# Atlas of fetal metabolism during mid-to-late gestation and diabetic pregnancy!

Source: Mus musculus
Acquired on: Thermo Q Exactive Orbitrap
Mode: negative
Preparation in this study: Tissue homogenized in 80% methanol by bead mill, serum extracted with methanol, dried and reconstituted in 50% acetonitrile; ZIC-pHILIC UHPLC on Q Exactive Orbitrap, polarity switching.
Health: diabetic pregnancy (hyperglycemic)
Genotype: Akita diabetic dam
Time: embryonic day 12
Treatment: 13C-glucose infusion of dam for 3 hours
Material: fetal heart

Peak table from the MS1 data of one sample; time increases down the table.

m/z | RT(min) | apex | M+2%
580.6925 | 19.19 | 7.2e4 | -
680.6485 | 19.19 | 3.6e4 | -
160.9437 | 19.19 | 3.1e4 | -
718.6035 | 19.19 | 2.8e4 | -
802.5854 | 19.19 | 2.4e4 | -
660.6644 | 19.19 | 2.3e4 | -
742.6470 | 19.19 | 2.1e4 | -
550.7225 | 19.19 | 2.0e4 | -
492.7578 | 19.19 | 1.9e4 | -
666.6727 | 19.19 | 1.6e4 | -
612.6905 | 19.19 | 1.4e4 | -
169.0859 | 19.19 | 1.4e4 | -
116.9716 | 19.25 | 1.3e5 | -
116.9433 | 19.25 | 9.6e4 | -
618.6474 | 19.25 | 4.8e4 | -
642.6920 | 19.25 | 3.6e4 | -
160.9244 | 19.25 | 3.0e4 | -
522.7520 | 19.25 | 2.8e4 | -
536.7024 | 19.25 | 2.7e4 | -
570.6993 | 19.25 | 2.5e4 | -
720.6667 | 19.25 | 2.0e4 | -
780.6049 | 19.25 | 1.9e4 | -
577.6871 | 19.25 | 1.8e4 | -
622.7089 | 19.25 | 1.8e4 | -
758.6209 | 19.25 | 1.6e4 | -
894.4708 | 19.25 | 1.0e4 | -
558.7103 | 19.31 | 5.5e4 | -
698.6208 | 19.31 | 2.0e4 | -
636.6195 | 19.31 | 1.9e4 | -
689.6342 | 19.31 | 1.3e4 | -
496.7100 | 19.37 | 1.1e5 | -
182.9349 | 19.37 | 7.0e4 | -
182.9562 | 19.37 | 6.0e4 | -
498.7081 | 19.37 | 5.0e4 | -
818.5594 | 19.37 | 2.0e4 | -
856.5139 | 19.37 | 1.7e4 | -
734.5763 | 19.37 | 1.5e4 | -
614.6376 | 19.37 | 1.2e4 | -
658.6662 | 19.42 | 4.2e4 | -
620.7102 | 19.42 | 3.7e4 | -
598.6645 | 19.42 | 2.8e4 | -
696.6216 | 19.42 | 2.7e4 | -
184.9513 | 19.42 | 2.1e4 | -
634.6209 | 19.48 | 2.7e4 | -
598.7284 | 19.48 | 1.2e4 | -
144.1097 | 19.48 | 1.0e4 | -
374.7722 | 19.53 | 1.3e5 | -
474.7287 | 19.53 | 7.2e4 | -
512.6835 | 19.53 | 4.8e4 | -
430.7382 | 19.53 | 4.6e4 | -
636.6844 | 19.53 | 3.5e4 | -
432.7363 | 19.53 | 2.0e4 | -
676.6379 | 19.53 | 1.8e4 | -
498.7728 | 19.53 | 1.6e4 | -
858.5119 | 19.53 | 1.1e4 | -
401.7829 | 19.53 | 1.1e4 | -
340.8126 | 19.53 | 1.1e4 | -
132.9658 | 19.53 | 9.7e3 | -
436.7726 | 19.59 | 1.7e5 | -
438.7705 | 19.59 | 6.7e4 | -
536.7280 | 19.59 | 6.6e4 | -
376.7702 | 19.59 | 4.7e4 | -
538.7262 | 19.59 | 3.2e4 | -
476.7267 | 19.59 | 3.1e4 | -
574.6839 | 19.59 | 2.9e4 | -
674.6395 | 19.59 | 2.7e4 | -
514.6816 | 19.59 | 2.6e4 | -
612.6396 | 19.59 | 2.4e4 | -
638.6826 | 19.59 | 1.8e4 | -
576.6816 | 19.59 | 1.7e4 | -
712.5953 | 19.59 | 1.3e4 | -
183.0285 | 19.64 | 3.7e4 | -
116.9547 | 19.64 | 3.2e4 | -
514.7091 | 19.64 | 1.6e4 | -
392.7731 | 19.70 | 1.6e4 | -
518.7338 | 19.70 | 1.5e4 | -
269.0538 | 19.70 | 1.3e4 | -
125.0594 | 19.70 | 9.2e3 | -
314.8500 | 19.76 | 2.9e4 | -
340.8289 | 19.76 | 2.2e4 | -
336.8079 | 19.76 | 1.9e4 | -
403.9215 | 19.76 | 1.8e4 | -
272.8371 | 19.76 | 1.8e4 | -
498.7356 | 19.76 | 1.7e4 | -
396.7949 | 19.76 | 1.7e4 | -
294.8507 | 19.76 | 1.7e4 | -
238.8841 | 19.76 | 1.5e4 | -
436.7875 | 19.76 | 1.4e4 | -
117.9533 | 19.76 | 1.1e4 | -
394.7732 | 19.76 | 9.7e3 | -
232.9043 | 19.81 | 5.7e4 | -
376.7988 | 19.81 | 2.7e4 | -
380.8215 | 19.81 | 2.7e4 | -
118.0495 | 19.81 | 2.1e4 | -
365.9658 | 19.81 | 2.0e4 | -
502.7600 | 19.81 | 1.6e4 | -
184.8930 | 19.81 | 1.3e4 | -
480.7787 | 19.81 | 1.1e4 | -
266.0100 | 19.87 | 5.8e4 | -
298.8760 | 19.87 | 5.6e4 | -
254.8621 | 19.87 | 4.7e4 | -
278.8766 | 19.87 | 3.3e4 | -
320.8333 | 19.87 | 2.7e4 | -
442.7682 | 19.87 | 2.1e4 | -
343.9581 | 19.87 | 2.0e4 | -
190.8907 | 19.87 | 1.8e4 | -
303.9655 | 19.87 | 1.6e4 | -
425.9036 | 19.87 | 1.6e4 | -
387.9482 | 19.87 | 1.6e4 | -
276.8946 | 19.87 | 1.3e4 | -
420.8140 | 19.87 | 1.3e4 | -
338.8440 | 19.87 | 1.2e4 | -
266.8921 | 19.87 | 1.0e4 | -
172.9158 | 19.93 | 7.7e4 | -
156.9382 | 19.93 | 4.4e4 | -
360.8247 | 19.93 | 3.4e4 | -
222.0197 | 19.93 | 2.7e4 | -
364.8475 | 19.93 | 2.5e4 | -
222.9098 | 19.93 | 2.4e4 | -
426.7950 | 19.93 | 2.2e4 | -
482.7612 | 19.93 | 1.9e4 | -
324.8552 | 19.93 | 1.9e4 | -
256.8627 | 19.93 | 1.7e4 | -
404.8399 | 19.93 | 1.6e4 | -
378.8000 | 19.93 | 1.4e4 | -
103.9975 | 19.93 | 1.2e4 | -
166.0601 | 19.93 | 1.1e4 | -
216.9302 | 19.99 | 7.3e4 | -
366.8431 | 19.99 | 4.3e4 | -
306.0023 | 19.99 | 2.3e4 | -
432.8147 | 19.99 | 2.3e4 | -
409.9299 | 19.99 | 2.1e4 | -
349.9920 | 19.99 | 1.5e4 | -
466.7875 | 19.99 | 1.4e4 | -
388.8516 | 19.99 | 1.2e4 | -
296.8556 | 19.99 | 1.2e4 | -
486.7855 | 19.99 | 1.0e4 | -
306.8667 | 19.99 | 9.4e3 | -
238.8882 | 20.05 | 7.2e4 | -
344.8512 | 20.05 | 3.4e4 | -
210.9251 | 20.05 | 3.1e4 | -
288.8948 | 20.05 | 2.9e4 | -
287.9920 | 20.05 | 2.2e4 | -
410.8221 | 20.05 | 2.0e4 | -
174.9169 | 20.05 | 1.9e4 | -
240.8892 | 20.05 | 1.9e4 | -
178.9021 | 20.05 | 1.6e4 | -
240.9211 | 20.05 | 1.1e4 | -
246.9032 | 20.05 | 1.1e4 | -
158.9360 | 20.05 | 8.8e3 | -
244.9051 | 20.10 | 1.5e5 | -
310.8768 | 20.10 | 6.7e4 | -
282.9023 | 20.10 | 5.0e4 | -
350.8692 | 20.10 | 2.9e4 | -
393.9557 | 20.10 | 2.1e4 | -
348.8739 | 20.10 | 2.0e4 | -
250.9181 | 20.10 | 1.8e4 | -
270.8924 | 20.10 | 1.5e4 | -
308.8814 | 20.10 | 1.5e4 | -
322.8704 | 20.10 | 1.4e4 | -
316.8776 | 20.10 | 1.2e4 | -
196.9307 | 20.10 | 1.2e4 | -
371.9744 | 20.10 | 1.1e4 | -
264.9006 | 20.10 | 8.9e3 | -
182.9917 | 20.16 | 5.7e4 | -
327.9842 | 20.16 | 3.0e4 | -
304.8597 | 20.16 | 2.5e4 | -
388.8660 | 20.16 | 1.1e4 | -
280.8816 | 20.16 | 1.0e4 | -
450.8149 | 20.16 | 1.0e4 | -
182.8979 | 20.22 | 3.3e4 | -
316.8915 | 20.22 | 1.2e4 | -
322.8947 | 20.22 | 1.2e4 | -
182.9560 | 20.28 | 6.0e4 | -
416.8406 | 20.28 | 1.6e4 | -
372.8918 | 20.28 | 1.0e4 | -
434.8402 | 20.28 | 9.2e3 | -
292.9075 | 20.34 | 1.1e4 | -
312.9139 | 20.39 | 1.4e4 | -
166.0604 | 20.39 | 1.3e4 | -
400.8653 | 20.39 | 1.3e4 | -
120.9951 | 20.39 | 1.0e4 | -
140.9767 | 20.45 | 1.1e5 | -
158.9427 | 20.45 | 3.1e4 | -
394.8480 | 20.45 | 1.7e4 | -
96.9587 | 20.45 | 1.5e4 | -
178.9139 | 20.45 | 8.9e3 | -
188.9381 | 20.51 | 2.0e5 | -
228.9310 | 20.51 | 1.3e5 | -
206.9487 | 20.51 | 7.4e4 | -
138.9815 | 20.57 | 1.1e4 | -
318.8568 | 20.57 | 9.5e3 | -
182.8950 | 20.63 | 2.3e4 | -
184.9893 | 20.63 | 2.2e4 | -
248.9268 | 20.63 | 1.0e4 | -
185.0269 | 20.68 | 1.2e4 | -
288.8859 | 20.74 | 1.8e4 | -
332.9005 | 20.74 | 1.5e4 | -
306.9210 | 20.74 | 1.5e4 | -
264.9076 | 20.74 | 1.2e4 | -
366.8870 | 20.80 | 9.4e3 | -
234.9439 | 20.85 | 4.3e4 | -
258.8908 | 20.85 | 1.1e4 | -
234.9563 | 20.91 | 1.5e4 | -
352.8935 | 20.91 | 9.3e3 | -
200.9562 | 20.97 | 1.2e5 | -
300.9158 | 20.97 | 2.2e4 | -
306.8965 | 20.97 | 2.1e4 | -
191.0184 | 20.97 | 1.5e4 | -
136.9607 | 20.97 | 1.4e4 | -
135.0648 | 20.97 | 9.6e3 | -
266.9285 | 21.03 | 6.2e4 | -
176.9407 | 21.03 | 2.7e4 | -
118.9501 | 21.03 | 2.4e4 | -
298.9396 | 21.03 | 1.3e4 | -
294.9230 | 21.03 | 1.1e4 | -
224.9469 | 21.03 | 1.0e4 | -
460.0053 | 21.03 | 8.8e3 | -
182.9597 | 21.09 | 1.6e5 | -
178.9743 | 21.09 | 4.1e4 | -
300.9039 | 21.09 | 2.9e4 | -
141.9650 | 21.09 | 1.4e4 | -
194.9512 | 21.14 | 1.1e5 | -
182.9304 | 21.14 | 3.9e4 | -
160.9635 | 21.14 | 3.4e4 | -
312.9010 | 21.14 | 1.9e4 | -
272.9214 | 21.14 | 1.6e4 | -
340.8954 | 21.14 | 8.5e3 | -
208.9526 | 21.20 | 2.0e4 | -
198.9483 | 21.20 | 1.1e4 | -
244.9464 | 21.20 | 9.3e3 | -
224.9145 | 21.26 | 2.3e4 | -
206.9364 | 21.26 | 1.2e4 | -
167.0525 | 21.26 | 1.2e4 | -
366.8751 | 21.31 | 9.7e3 | -
342.8713 | 21.31 | 9.0e3 | -
78.9576 | 21.37 | 1.9e4 | -
254.9307 | 21.42 | 2.2e4 | -
156.9474 | 21.42 | 1.4e4 | -
227.9149 | 21.42 | 1.0e4 | -
172.9691 | 21.49 | 1.5e5 | -
123.9450 | 21.49 | 2.8e4 | -
231.9142 | 21.49 | 1.2e4 | -
154.9708 | 21.54 | 4.1e4 | -
182.8967 | 21.54 | 3.7e4 | -
358.8371 | 21.54 | 9.7e3 | -
254.0696 | 21.54 | 9.2e3 | -
274.9249 | 21.60 | 1.1e4 | -
184.9946 | 21.60 | 9.0e3 | -
134.9841 | 21.66 | 1.1e5 | -
192.9184 | 21.66 | 1.9e4 | -
189.9575 | 21.66 | 1.2e4 | -
256.9014 | 21.66 | 9.5e3 | -
120.9709 | 21.77 | 1.5e5 | -
296.8816 | 21.77 | 2.5e4 | -
294.9108 | 21.77 | 2.3e4 | -
212.9742 | 21.77 | 1.1e4 | -
182.9302 | 21.83 | 4.0e4 | -
114.9329 | 21.83 | 9.1e3 | -
354.0411 | 21.88 | 2.2e4 | -
184.9333 | 21.88 | 2.1e4 | -
190.9421 | 21.88 | 9.5e3 | -
252.9425 | 21.94 | 1.5e4 | -
260.9234 | 22.00 | 1.5e4 | -
152.9255 | 22.00 | 1.3e4 | -
154.9584 | 22.05 | 3.6e4 | -
268.9195 | 22.05 | 1.3e4 | -
312.9130 | 22.05 | 8.7e3 | -
234.9319 | 22.11 | 2.4e4 | -
288.0696 | 22.17 | 3.9e4 | -
251.9464 | 22.17 | 1.1e4 | -
94.0284 | 22.17 | 8.5e3 | -
152.9822 | 22.22 | 3.1e4 | -
258.9472 | 22.22 | 1.9e4 | -
232.9487 | 22.22 | 1.6e4 | -
133.0169 | 22.22 | 1.4e4 | -
196.9401 | 22.22 | 1.1e4 | -
194.9634 | 22.28 | 2.8e4 | -
306.0805 | 22.28 | 1.3e4 | -
212.9619 | 22.28 | 8.6e3 | -
192.9747 | 22.34 | 2.8e4 | -
181.9575 | 22.34 | 1.1e4 | -
141.0543 | 22.34 | 8.5e3 | -
90.9699 | 22.39 | 2.4e5 | -
168.9598 | 22.39 | 6.3e4 | -
212.9495 | 22.39 | 1.2e4 | -
366.0463 | 22.39 | 1.1e4 | -
176.9347 | 22.45 | 7.0e4 | -
100.0025 | 22.45 | 1.1e4 | -
134.9597 | 22.51 | 4.6e4 | -
173.9687 | 22.51 | 1.0e4 | -
118.9407 | 22.51 | 8.9e3 | -
99.9702 | 22.51 | 8.7e3 | -
190.9177 | 22.56 | 2.1e4 | -
165.9420 | 22.56 | 1.6e4 | -
245.9768 | 22.56 | 1.4e4 | -
154.9428 | 22.56 | 9.6e3 | -
140.9642 | 22.62 | 1.1e5 | -
114.9502 | 22.62 | 5.5e4 | -
74.9924 | 22.62 | 5.2e4 | -
268.0705 | 22.62 | 3.9e4 | -
243.9797 | 22.62 | 3.5e4 | -
256.8898 | 22.62 | 3.1e4 | -
148.9605 | 22.62 | 3.1e4 | -
280.9047 | 22.62 | 2.9e4 | -
188.9533 | 22.62 | 2.4e4 | -
158.9747 | 22.62 | 2.0e4 | -
240.0215 | 22.62 | 1.8e4 | -
214.9328 | 22.62 | 1.7e4 | -
322.8612 | 22.62 | 1.4e4 | -
132.9829 | 22.62 | 1.4e4 | -
172.9754 | 22.62 | 1.2e4 | -
238.9477 | 22.62 | 1.0e4 | -
247.9109 | 22.62 | 1.0e4 | -
264.0367 | 22.62 | 9.7e3 | -
111.0073 | 22.62 | 9.4e3 | -
164.9382 | 22.62 | 9.3e3 | -
222.9140 | 22.67 | 1.4e5 | -
180.9569 | 22.67 | 9.4e4 | -
109.0393 | 22.67 | 7.7e4 | -
83.0236 | 22.67 | 5.8e4 | -
246.9291 | 22.67 | 5.7e4 | -
305.9934 | 22.67 | 4.0e4 | -
136.0502 | 22.67 | 4.0e4 | -
262.9073 | 22.67 | 3.9e4 | -
328.8779 | 22.67 | 3.8e4 | -
125.0342 | 22.67 | 3.7e4 | -
113.0342 | 22.67 | 2.7e4 | -
290.0164 | 22.67 | 2.6e4 | -
122.0345 | 22.67 | 2.4e4 | -
284.0479 | 22.67 | 2.4e4 | -
134.0345 | 22.67 | 2.3e4 | -
127.0498 | 22.67 | 2.1e4 | -
148.0502 | 22.67 | 2.1e4 | -
266.0376 | 22.67 | 2.0e4 | -
107.0236 | 22.67 | 1.9e4 | -
110.0345 | 22.67 | 1.8e4 | -
411.9572 | 22.67 | 1.7e4 | -
95.0236 | 22.67 | 1.7e4 | -
142.9618 | 22.67 | 1.6e4 | -
198.9165 | 22.67 | 1.6e4 | -
334.0421 | 22.67 | 1.5e4 | -
346.8761 | 22.67 | 1.4e4 | -
350.0193 | 22.67 | 1.4e4 | -
124.0502 | 22.67 | 1.4e4 | -
82.0284 | 22.67 | 1.4e4 | -
140.0451 | 22.67 | 1.3e4 | -
108.0190 | 22.67 | 1.3e4 | -
152.0451 | 22.67 | 1.3e4 | -
415.9906 | 22.67 | 1.3e4 | -
139.0499 | 22.67 | 1.2e4 | -
123.0186 | 22.67 | 1.2e4 | -
164.0454 | 22.67 | 1.1e4 | -
112.9345 | 22.67 | 1.1e4 | -
92.0240 | 22.67 | 1.1e4 | -
330.0083 | 22.67 | 1.1e4 | -
101.0342 | 22.67 | 1.0e4 | -
76.9899 | 22.67 | 9.9e3 | -
175.0610 | 22.67 | 9.9e3 | -
154.0608 | 22.67 | 8.7e3 | -
112.0026 | 22.67 | 8.6e3 | -
106.0396 | 22.73 | 1.1e5 | -
162.9590 | 22.73 | 5.7e4 | -
132.0553 | 22.73 | 2.3e4 | -
371.9643 | 22.73 | 2.0e4 | -
163.0611 | 22.73 | 1.6e4 | -
312.9137 | 22.73 | 1.5e4 | -
124.0389 | 22.73 | 1.2e4 | -
440.0057 | 22.73 | 1.1e4 | -
118.0397 | 22.73 | 1.1e4 | -
105.0443 | 22.73 | 1.0e4 | -
521.9543 | 22.73 | 9.6e3 | -
138.0658 | 22.73 | 9.4e3 | -
294.9027 | 22.78 | 4.3e4 | -
334.8954 | 22.78 | 2.6e4 | -
276.9006 | 22.78 | 1.5e4 | -
319.2303 | 22.78 | 1.3e4 | -
313.0140 | 22.78 | 1.1e4 | -
339.1988 | 22.84 | 1.3e5 | -
254.9184 | 22.84 | 7.2e4 | -
194.9047 | 22.84 | 5.4e4 | -
377.9819 | 22.84 | 4.7e4 | -
292.1912 | 22.84 | 4.0e4 | -
143.9142 | 22.84 | 3.9e4 | -
354.8776 | 22.84 | 2.7e4 | -
107.0348 | 22.84 | 1.7e4 | -
376.8595 | 22.84 | 1.5e4 | -
409.1654 | 22.84 | 1.3e4 | -
388.0287 | 22.84 | 1.2e4 | -
525.9718 | 22.84 | 9.1e3 | -
316.8920 | 22.84 | 9.1e3 | -
311.1679 | 22.89 | 2.4e5 | 5
250.9469 | 22.89 | 1.1e5 | -
297.1522 | 22.89 | 8.5e4 | -
235.1205 | 22.89 | 8.1e4 | -
269.2480 | 22.89 | 6.5e4 | -
328.9241 | 22.89 | 5.6e4 | -
182.8977 | 22.89 | 5.0e4 | -
221.1537 | 22.89 | 3.0e4 | -
314.8850 | 22.89 | 2.5e4 | -
